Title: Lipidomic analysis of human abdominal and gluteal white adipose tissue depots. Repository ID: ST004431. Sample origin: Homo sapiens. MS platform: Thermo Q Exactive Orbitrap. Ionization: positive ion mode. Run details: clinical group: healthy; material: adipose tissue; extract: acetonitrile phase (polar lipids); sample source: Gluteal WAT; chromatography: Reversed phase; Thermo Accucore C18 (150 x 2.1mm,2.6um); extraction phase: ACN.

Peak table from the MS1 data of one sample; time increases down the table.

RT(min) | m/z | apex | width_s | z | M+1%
11.82 | 261.1118 | 8.9e4 | 19 | - | -
11.82 | 372.1367 | 8.7e4 | 480 | - | -
11.82 | 490.4263 | 8.4e4 | 19 | - | -
11.82 | 414.1833 | 8.0e4 | 27 | - | -
11.87 | 797.6553 | 3.4e5 | 35 | 1 | 49
11.87 | 902.5860 | 2.5e5 | 13 | 1 | 54
11.87 | 352.2466 | 1.6e5 | 526 | - | -
11.87 | 772.5421 | 1.6e5 | 32 | - | -
11.87 | 330.2643 | 1.0e5 | 1069 | - | -
11.87 | 860.5723 | 1.0e5 | 11 | - | -
11.87 | 553.3908 | 9.6e4 | 37 | - | -
11.91 | 834.5599 | 3.6e5 | 19 | 1 | 49
11.91 | 575.4920 | 3.2e5 | 11 | 1 | 35
11.96 | 984.7071 | 1.0e5 | 19 | - | -
11.96 | 902.5488 | 9.8e4 | 13 | - | -
11.96 | 290.8669 | 8.8e4 | 24 | - | -
12.00 | 824.6170 | 3.7e5 | 19 | 1 | 55
12.00 | 400.1819 | 8.4e4 | 89 | - | -
12.04 | 733.6228 | 5.1e5 | 19 | 1 | 46
12.04 | 505.8650 | 9.3e4 | 16 | - | -
12.09 | 794.5702 | 5.1e5 | 11 | - | -
12.09 | 675.5186 | 2.1e5 | 24 | - | -
12.09 | 702.8652 | 9.8e4 | 29 | - | -
12.09 | 385.1788 | 9.7e4 | 27 | - | -
12.09 | 783.6383 | 8.8e4 | 13 | - | -
12.09 | 268.1991 | 7.2e4 | 19 | - | -
12.13 | 792.5521 | 5.0e5 | 11 | 1 | 53
12.13 | 772.5206 | 3.5e5 | 13 | 1 | 58
12.13 | 814.5349 | 2.3e5 | 11 | - | -
12.13 | 731.5733 | 1.7e5 | 38 | - | -
12.13 | 670.5637 | 1.7e5 | 85 | - | -
12.13 | 840.5728 | 1.6e5 | 11 | - | -
12.13 | 660.5575 | 1.5e5 | 16 | - | -
12.13 | 389.2548 | 9.0e4 | 178 | - | -
12.13 | 375.3225 | 8.4e4 | 40 | - | -
12.13 | 319.2847 | 8.4e4 | 124 | - | -
12.13 | 333.3002 | 7.1e4 | 48 | - | -
12.18 | 717.3883 | 5.9e5 | 11 | 1 | 53
12.18 | 631.4711 | 2.7e5 | 27 | - | -
12.18 | 665.5131 | 2.2e5 | 13 | - | -
12.18 | 294.2408 | 9.7e4 | 99 | - | -
12.18 | 666.6401 | 9.1e4 | 11 | - | -
12.18 | 502.4114 | 8.8e4 | 1266 | - | -
12.18 | 459.3032 | 8.3e4 | 46 | - | -
12.18 | 425.3664 | 7.2e4 | 30 | - | -
12.22 | 584.5264 | 5.4e5 | 16 | 1 | 40
12.22 | 864.5113 | 4.4e5 | 13 | 1 | 50
12.22 | 521.3823 | 4.3e5 | 123 | 1 | 37
12.22 | 605.4555 | 3.8e5 | 11 | - | -
12.22 | 744.1717 | 2.9e5 | 16 | - | -
12.22 | 814.4962 | 2.8e5 | 13 | - | -
12.22 | 800.5610 | 2.7e5 | 19 | - | -
12.22 | 745.1722 | 2.3e5 | 13 | - | -
12.22 | 932.4989 | 2.2e5 | 11 | - | -
12.22 | 746.1708 | 1.9e5 | 13 | - | -
12.22 | 266.1730 | 1.6e5 | 128 | - | -
12.22 | 836.5745 | 1.1e5 | 13 | - | -
12.22 | 417.3018 | 1.1e5 | 291 | - | -
12.22 | 822.5407 | 1.1e5 | 11 | - | -
12.22 | 549.4887 | 9.6e4 | 11 | - | -
12.22 | 388.3426 | 9.4e4 | 30 | - | -
12.22 | 363.2937 | 8.8e4 | 223 | - | -
12.22 | 300.2174 | 7.6e4 | 86 | - | -
12.27 | 822.5994 | 1.6e5 | 13 | - | -
12.27 | 696.6518 | 1.3e5 | 19 | - | -
12.27 | 696.5800 | 9.0e4 | 59 | - | -
12.27 | 363.2284 | 8.9e4 | 48 | - | -
12.27 | 314.2776 | 8.2e4 | 32 | - | -
12.31 | 771.6382 | 4.7e5 | 21 | - | -
12.35 | 676.5273 | 2.1e5 | 16 | - | -
12.35 | 430.2442 | 1.9e5 | 950 | - | -
12.35 | 700.5747 | 1.2e5 | 40 | - | -
12.35 | 772.5442 | 1.1e5 | 11 | - | -
12.40 | 417.3466 | 7.4e4 | 11 | - | -
12.44 | 732.5914 | 4.4e5 | 24 | 1 | 50
12.44 | 358.2016 | 2.4e5 | 588 | 1 | 27
12.44 | 464.3749 | 1.1e5 | 315 | - | -
12.44 | 784.6236 | 1.0e5 | 41 | - | -
12.44 | 337.2740 | 8.6e4 | 11 | - | -
12.49 | 626.5371 | 3.0e5 | 22 | 1 | 42
12.49 | 631.4923 | 2.6e5 | 14 | - | -
12.49 | 621.4513 | 1.4e5 | 19 | - | -
12.49 | 358.3686 | 1.0e5 | 326 | - | -
12.49 | 900.8044 | 9.5e4 | 22 | - | -
12.49 | 414.1838 | 8.4e4 | 430 | - | -
12.49 | 446.8887 | 6.9e4 | 11 | - | -
12.53 | 600.5211 | 5.6e5 | 30 | 1 | 39
12.53 | 772.5215 | 5.4e5 | 17 | 1 | 50
12.53 | 605.4766 | 4.9e5 | 24 | 1 | 41
12.53 | 840.5112 | 2.0e5 | 11 | - | -
12.53 | 808.6406 | 1.3e5 | 11 | - | -
12.53 | 324.2175 | 1.3e5 | 673 | - | -
12.53 | 587.5441 | 6.1e4 | 17 | - | -
12.58 | 939.7644 | 4.1e5 | 14 | 1 | 68
12.58 | 934.8099 | 2.1e5 | 11 | - | -
12.58 | 874.7871 | 2.0e5 | 38 | 1 | 58
12.58 | 738.5430 | 1.5e5 | 14 | - | -
12.58 | 526.3625 | 9.8e4 | 331 | - | -
12.58 | 261.0929 | 7.5e4 | 111 | - | -
12.58 | 298.2462 | 6.8e4 | 692 | - | -
